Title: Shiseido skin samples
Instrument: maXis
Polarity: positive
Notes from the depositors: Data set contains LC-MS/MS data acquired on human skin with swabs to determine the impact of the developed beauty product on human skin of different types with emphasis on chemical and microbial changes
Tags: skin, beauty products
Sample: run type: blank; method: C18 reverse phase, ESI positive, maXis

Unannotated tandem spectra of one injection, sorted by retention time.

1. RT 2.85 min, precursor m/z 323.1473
strong (>30%): 321.1339 323.1464
medium (5-30%): 130.0366 169.0581 170.9929 181.0515 187.0824 207.0208 219.1042 229.0109 237.0269 241.0713 249.1091 251.1363 261.0510 264.0243 271.0469 275.0779 300.1208 305.0888 312.2259 314.1001

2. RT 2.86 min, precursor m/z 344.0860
strong (>30%): 181.0517
medium (5-30%): 97.0631 170.0359 182.0511 187.0744 199.0538 205.0521 231.9972 232.9273 248.0830 249.1101 268.0659 278.0853 283.0492 285.0563 291.1925 304.9946 305.0981 314.1010 315.0769 325.0978 327.1062

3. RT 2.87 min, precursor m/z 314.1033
strong (>30%): 294.9212 305.0962
medium (5-30%): 115.9803 117.0688 141.0008 144.0229 152.0406 165.8992 189.0036 209.0964 239.0762 247.0527 249.1078 251.8576 252.0762 256.9940 258.1070 276.9103 279.1303 304.0367 305.2302 306.1030

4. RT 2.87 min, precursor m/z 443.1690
strong (>30%): 443.1695
medium (5-30%): 181.0526 223.0902
weak (<5%): 145.0279 183.0826 190.0719 267.1586 276.0617 311.1902 342.0473 342.8751 373.0250 374.1145 376.2862 378.1191 388.3077 398.0731 413.9420 424.8401 425.2396 433.0470 441.1706

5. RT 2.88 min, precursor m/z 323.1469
strong (>30%): 305.0972 323.1472
medium (5-30%): 115.0401 152.9858 167.0711 181.0529 190.0909 195.0687 200.0583 219.0135 219.1047 225.0962 227.0158 239.0567 243.9034 261.0998 290.0873 305.1387 310.9488 314.0483 321.1345 321.1717

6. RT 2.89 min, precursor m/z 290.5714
strong (>30%): 181.0503
medium (5-30%): 155.0303 165.0493 167.0785 182.0583 191.0495 199.9983 200.0990 208.9084 215.0735 221.0618 229.9554 232.9418 233.0820 239.0753 248.0768 257.0869 269.1008 270.0550 278.9174 279.0591 288.9372

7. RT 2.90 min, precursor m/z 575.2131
strong (>30%): 575.2131
medium (5-30%): 161.0214 206.9892 219.0479 219.1028 223.0572 225.0783 249.1148 287.0471 290.0185 295.1556 307.1476 312.0602 315.1905 326.0488 342.1345 355.1519 381.0604 393.0661 443.1674 513.1282 547.9898

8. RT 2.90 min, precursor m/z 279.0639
strong (>30%): 181.0501 257.0840 258.0818 267.0819
medium (5-30%): 116.9859 197.0473 201.0100 202.0638 207.0762 209.0458 210.0540 214.0193 217.0985 219.0198 223.0819 232.0307 234.9459 245.0361 248.0998 253.0391 265.1269 266.0298

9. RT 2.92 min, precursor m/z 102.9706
strong (>30%): 84.9594 88.0238
medium (5-30%): 79.0184 91.0263 97.0281 102.9698

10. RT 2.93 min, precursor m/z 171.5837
strong (>30%): 133.0585 133.9788 142.9823 151.0687 160.0752
medium (5-30%): 84.9591 97.0638 101.0225 110.0393 115.9663 123.0821 134.9439 148.1142 152.0397 152.9591 154.0669 154.9487 155.0437 161.0743
weak (<5%): 160.1131

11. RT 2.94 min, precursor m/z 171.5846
strong (>30%): 151.0679 160.0759
medium (5-30%): 99.0794 103.0422 110.9729 112.9765 116.0035 118.0518 123.0805 130.9995 131.0846 133.0622 133.1027 133.9812 135.0770 141.0450 142.0612 142.9851 149.9412 152.9757 153.0874 162.0650

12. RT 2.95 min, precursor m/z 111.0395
strong (>30%): 98.5116 99.5310 108.5399
medium (5-30%): 81.5204 93.9818

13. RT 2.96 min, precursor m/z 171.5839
strong (>30%): 151.0700 160.0753
medium (5-30%): 105.0712 112.9700 113.0934 123.0809 124.0529 125.9400 128.0797 130.0475 131.1088 133.0581 133.9820 134.0957 137.0467 142.0692 142.9834 149.9834 150.0611 161.0578 163.0827 167.0342

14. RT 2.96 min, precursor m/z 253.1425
strong (>30%): 234.9519 253.1407
medium (5-30%): 198.9301 216.9398 235.9516
weak (<5%): 115.0769 160.9277 177.0708 196.9078 199.9295 207.1010 221.9238 223.1760 231.0910 233.9806 234.1026 235.0979 236.9484 242.0814 244.0984

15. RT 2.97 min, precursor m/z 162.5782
strong (>30%): 84.9598 102.9701 120.9792 133.0585 135.0788 142.0645 143.9968 151.0669 160.0741
medium (5-30%): 87.0780 94.0810 125.9857 127.0756 128.9482 130.0461 131.9744 133.9757 134.9449 149.1317 150.1302 155.0349 161.0088

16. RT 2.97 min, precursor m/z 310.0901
strong (>30%): 310.0907
medium (5-30%): 137.0606 149.0512 155.1113 167.0745 174.9765 177.0235 181.0533 205.0827 217.0596 226.8987 240.9238 253.0533 254.0652 265.9312 269.9144 276.0985 279.9538 282.2224 290.8936 293.1364 308.1532

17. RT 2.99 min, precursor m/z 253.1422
strong (>30%): 234.9513 253.1414
medium (5-30%): 198.9317 216.9418 235.9529 236.9521
weak (<5%): 167.0732 207.1012 218.9508 225.9199 235.1335 242.0790

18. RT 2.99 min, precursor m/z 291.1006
strong (>30%): 137.0598 177.0077 181.0515 237.0828 282.0966 283.0958 291.1002
medium (5-30%): 148.0436 158.9942 178.0419 180.9349 187.0466 201.0691 211.0665 215.0260 231.0765 235.1152 251.0711 252.0832 272.1115 272.8656 281.1151

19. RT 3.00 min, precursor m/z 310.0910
strong (>30%): 98.9812 107.0490 110.9785 134.9983 141.0896 161.0950 167.1055 181.0535 192.9722 193.0449 214.0041 215.2231 219.0570 237.0296 255.0414 261.9268 262.0644 271.0574 272.0791 278.1574 290.8984 299.9051

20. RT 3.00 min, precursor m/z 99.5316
strong (>30%): 79.0175 88.0232 97.0320
medium (5-30%): 91.0278 97.0063

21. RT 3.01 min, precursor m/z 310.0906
strong (>30%): 145.0440 154.0611 179.0731 181.0479 183.1225 197.0248 201.0053 207.1319 209.0877 213.0464 223.0293 225.0508 242.9008 254.8743 263.1019 269.9195 272.8868 286.0634 287.0442 292.9223 294.9260 308.1528

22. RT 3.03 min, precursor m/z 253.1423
strong (>30%): 234.9514 253.1415
medium (5-30%): 216.9430
weak (<5%): 165.0845 198.9288 199.9350 200.0691 203.0320 203.9179 207.0995 208.9321 232.0413 234.9105 235.1334 235.9519 236.9495 237.9527

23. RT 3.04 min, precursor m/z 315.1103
strong (>30%): 167.0688 240.0847 267.0882 297.0995 306.1062 315.1095
medium (5-30%): 98.9747 153.1312 177.0073 181.0444 185.0475 190.0397 191.0080 192.9841 203.0647 208.0056 219.1055 253.0829 261.0967 273.0680 287.0820 300.1133

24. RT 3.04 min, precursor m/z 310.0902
strong (>30%): 97.0283 201.0127 219.0238 263.1056 291.1050 310.0862
medium (5-30%): 167.0728 177.0106 183.1214 195.1377 199.0123 201.1017 203.0853 225.7916 260.9117 261.0935 265.1457 272.8914 289.9247 291.9211 300.9562 308.1597

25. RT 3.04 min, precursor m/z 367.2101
strong (>30%): 365.1935 367.2080
medium (5-30%): 115.0673 128.0743 178.9780 179.0021 207.0479 208.0656 223.0922 223.8863 240.0853 245.0674 249.0922 265.1851 266.0831 267.0972 273.0886 297.1040 347.1793 349.2017 365.1047 365.1366

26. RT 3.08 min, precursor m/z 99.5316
strong (>30%): 79.0207 88.0233 97.0271
medium (5-30%): 91.0244

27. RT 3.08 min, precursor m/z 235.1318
strong (>30%): 235.1307
medium (5-30%): 123.0422
weak (<5%): 123.0836 134.0502 135.0705 155.0238 158.9965 173.0471 175.0713 194.0405 202.0565 203.0680 203.2437 204.0263 204.0624 213.0326 213.1044 213.9388 214.9499 215.1307 216.9410 225.0658

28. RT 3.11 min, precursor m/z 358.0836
strong (>30%): 103.0804 110.9726 127.0699 137.0623 200.0395 203.9115 211.0984 238.0586 247.1079 263.0742 310.0930 315.9537 319.0951 328.1030 356.2073
medium (5-30%): 83.0494 193.0414 212.0491 272.9193 275.0513 314.1148 339.8893

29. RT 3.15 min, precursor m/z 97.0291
strong (>30%): 97.0092

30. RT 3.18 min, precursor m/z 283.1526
strong (>30%): 283.1519
medium (5-30%): 98.9753 157.0486 173.0344 179.0141 187.0372 192.0755 212.1375 225.1499 229.1260 237.0232 239.9281 241.0865 247.1320 249.0871 252.0935 259.0881 261.9148 263.1619 267.1192 269.9211 277.9647
